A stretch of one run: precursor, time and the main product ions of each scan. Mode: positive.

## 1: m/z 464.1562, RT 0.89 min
226.0690 / 13
261.0771 / 19
464.1568 / 100

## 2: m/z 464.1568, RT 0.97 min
226.0688 / 11
261.0769 / 16
312.7132 / 1
346.1107 / 1
464.1565 / 100

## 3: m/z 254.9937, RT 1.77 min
175.0369 / 100
213.9229 / 11
254.9938 / 28

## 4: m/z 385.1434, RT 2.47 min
124.0759 / 13
180.1021 / 100
303.1707 / 31

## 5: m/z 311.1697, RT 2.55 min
208.1312 / 15
251.1369 / 90
311.1695 / 100

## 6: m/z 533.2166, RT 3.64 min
142.9387 / 100
413.2668 / 13
533.2161 / 23

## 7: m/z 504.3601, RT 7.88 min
235.0527 / 27
291.1150 / 60
347.1779 / 100
403.2412 / 38
459.3026 / 26
504.3637 / 9

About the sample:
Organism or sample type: Mus musculus
MS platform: Q Exactive
Preparation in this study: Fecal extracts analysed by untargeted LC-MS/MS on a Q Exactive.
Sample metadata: material: feces; treatment: vehicle; medium: high-fat diet
Title: BSH diet mouse fecal QE
Tags: bile, bile salt hydrolase, diet, fecal
